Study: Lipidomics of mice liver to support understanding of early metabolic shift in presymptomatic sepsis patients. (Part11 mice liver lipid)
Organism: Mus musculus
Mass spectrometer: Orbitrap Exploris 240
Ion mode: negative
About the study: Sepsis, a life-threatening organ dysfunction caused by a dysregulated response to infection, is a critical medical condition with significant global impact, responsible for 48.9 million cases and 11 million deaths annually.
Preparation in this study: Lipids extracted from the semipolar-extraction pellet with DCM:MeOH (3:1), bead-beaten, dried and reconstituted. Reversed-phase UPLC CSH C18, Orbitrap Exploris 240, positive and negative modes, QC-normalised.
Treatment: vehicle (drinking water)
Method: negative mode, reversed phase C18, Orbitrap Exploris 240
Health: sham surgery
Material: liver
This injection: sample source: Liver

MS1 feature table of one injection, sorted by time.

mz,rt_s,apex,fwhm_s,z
1003.780,1260,7.2e4,9,-
928.835,1261,4.3e5,5,-
770.865,1261,3.5e5,6,-
996.822,1261,3.5e5,5,-
918.805,1261,2.5e5,5,-
829.827,1261,1.8e5,3,1
203.074,1261,1.7e5,6,-
1080.783,1261,1.7e5,3,-
575.863,1261,1.6e5,4,-
1028.772,1261,1.6e5,4,-
1070.760,1261,1.5e5,7,-
915.798,1261,1.5e5,5,-
689.846,1261,1.4e5,7,-
760.836,1261,1.4e5,6,1
1132.796,1261,1.4e5,5,-
983.787,1261,1.3e5,4,1
732.818,1261,1.0e5,5,-
402.885,1261,1.0e5,9,-
821.838,1261,9.8e4,3,-
1096.758,1261,8.8e4,5,-
612.896,1261,8.5e4,5,-
488.886,1261,7.8e4,24,-
637.834,1261,7.5e4,10,-
1026.768,1261,7.1e4,3,-
772.867,1261,6.9e4,3,-
702.877,1261,4.4e5,6,1
498.915,1261,4.3e5,6,1
934.785,1261,2.8e5,6,-
944.809,1261,2.7e5,5,1
866.796,1261,2.6e5,7,-
1012.796,1261,2.1e5,4,1
332.922,1261,2.0e5,6,-
990.804,1261,1.9e5,5,-
756.822,1261,1.8e5,5,1
1064.811,1261,1.8e5,5,-
824.809,1261,1.7e5,6,-
986.793,1261,1.7e5,5,-
870.803,1261,1.6e5,7,1
552.857,1261,1.5e5,3,-
688.833,1261,1.5e5,8,-
892.796,1261,1.5e5,5,-
696.860,1261,1.3e5,7,-
832.835,1261,1.3e5,7,-
1048.764,1261,1.1e5,5,-
1074.764,1261,1.1e5,5,-
810.839,1261,9.7e4,5,-
396.891,1261,9.5e4,11,-
1142.753,1261,9.1e4,3,-
834.839,1261,8.6e4,5,-
968.807,1261,8.2e4,3,-
478.922,1261,7.8e4,7,-
766.852,1261,7.5e4,4,-
334.898,1261,7.4e4,8,-
913.794,1261,7.2e4,6,-
680.882,1261,6.9e4,7,-
786.841,1262,4.1e5,6,1
854.829,1262,3.7e5,5,1
922.816,1262,3.3e5,5,1
876.821,1262,3.3e5,6,-
343.994,1262,2.9e5,11,-
798.810,1262,2.2e5,9,-
730.822,1262,2.2e5,10,-
734.829,1262,2.1e5,7,1
802.816,1262,2.0e5,6,1
938.790,1262,2.0e5,5,1
1058.792,1262,1.8e5,4,-
960.782,1262,1.8e5,3,-
1002.772,1262,1.7e5,7,-
628.873,1262,1.7e5,12,-
776.816,1262,1.6e5,8,-
1052.776,1262,1.4e5,4,-
980.779,1262,1.3e5,6,-
678.814,1262,1.3e5,4,-
800.804,1262,1.3e5,6,-
844.803,1262,1.2e5,8,1
620.845,1262,1.2e5,8,-
1126.775,1262,1.2e5,4,-
1086.740,1262,1.0e5,6,-
818.791,1262,9.7e4,8,-
614.896,1262,9.0e4,8,-
1232.733,1262,7.9e4,5,-
886.779,1262,7.3e4,9,-
778.814,1262,7.3e4,8,-
954.767,1262,7.2e4,6,-
795.799,1262,7.1e4,7,-
264.934,1262,6.9e4,7,-
310.931,1263,4.3e5,17,-
400.909,1263,1.9e5,7,-
296.951,1263,1.4e5,8,-
950.764,1263,1.3e5,5,-
640.842,1263,1.3e5,11,-
771.868,1263,1.1e5,5,-
1006.778,1263,1.1e5,8,-
1018.753,1263,1.1e5,5,-
916.797,1263,1.0e5,7,-
1154.728,1263,9.6e4,4,-
992.743,1263,8.7e4,8,-
408.933,1263,7.2e4,11,-
598.854,1263,2.0e5,8,-
724.811,1263,1.9e5,6,-
912.791,1263,1.7e5,6,-
860.785,1263,1.6e5,5,-
814.788,1263,1.6e5,5,-
295.955,1263,1.5e5,9,-
708.828,1263,1.4e5,9,-
764.848,1263,1.3e5,4,-
746.801,1263,1.3e5,6,-
712.838,1263,1.2e5,13,-
610.827,1263,1.1e5,5,-
944.749,1263,9.9e4,7,-
474.853,1263,7.6e4,5,-
856.771,1263,6.9e4,3,-
526.868,1264,2.4e5,6,-
662.842,1264,2.2e5,5,-
390.892,1264,2.2e5,9,-
666.841,1264,1.8e5,7,-
928.772,1264,1.6e5,8,-
560.886,1264,1.4e5,15,-
996.759,1264,1.4e5,5,-
882.775,1264,1.2e5,5,-
530.867,1264,1.2e5,8,-
1132.733,1264,1.0e5,3,-
583.884,1264,9.4e4,5,-
542.840,1264,7.6e4,6,-
488.828,1264,7.4e4,8,-
838.790,1264,7.0e4,7,-
322.904,1265,2.8e5,9,-
458.880,1265,2.3e5,6,-
594.855,1265,2.0e5,5,-
792.796,1265,1.6e5,6,-
588.837,1265,1.3e5,11,-
780.825,1265,1.2e5,7,-
572.855,1265,1.1e5,15,-
1064.744,1265,9.6e4,5,-
770.803,1265,7.2e4,6,-
922.757,1265,7.1e4,7,-
232.922,1265,6.9e4,18,-
254.917,1265,3.5e5,9,-
504.870,1265,7.9e4,9,-
990.742,1265,7.6e4,5,-
740.785,1265,6.9e4,7,-
656.825,1266,1.3e5,9,-
644.850,1267,1.3e5,18,-
260.873,1267,8.4e4,11,-
702.816,1267,7.1e4,13,-
420.841,1268,1.5e5,7,-
200.859,1269,1.9e5,3,-
718.793,1269,7.3e4,13,-
424.911,1269,1.3e5,26,-
492.898,1269,1.3e5,20,-
384.874,1269,1.2e5,19,-
520.850,1269,1.2e5,11,-
452.862,1269,1.2e5,14,-
566.841,1270,7.8e4,16,-
634.828,1270,7.6e4,16,-
239.949,1271,4.1e5,3,-
225.897,1271,4.0e5,3,-
352.853,1271,2.6e5,5,-
229.921,1271,1.5e5,5,-
241.946,1271,1.3e5,8,-
227.894,1271,1.3e5,3,-
204.940,1271,1.0e5,14,-
212.911,1271,8.0e4,9,-
225.798,1271,7.3e4,5,-
576.863,1272,1.4e5,26,-
582.820,1273,9.9e4,16,-
272.959,1274,1.6e5,24,1
650.808,1274,8.2e4,18,-
252.927,1276,8.2e4,13,-
622.857,1277,7.5e4,24,-
430.867,1278,7.4e4,17,-
514.833,1279,1.1e5,21,-
706.821,1279,9.2e4,16,-
352.853,1299,4.0e5,6,-
225.897,1299,3.5e5,3,-
239.949,1299,3.2e5,3,-
498.789,1299,2.6e5,3,-
361.889,1299,1.4e5,3,-
227.895,1299,1.3e5,4,-
239.903,1299,1.1e5,3,-
241.946,1299,9.7e4,5,-
482.811,1299,8.5e4,6,-
509.819,1299,6.9e4,5,-
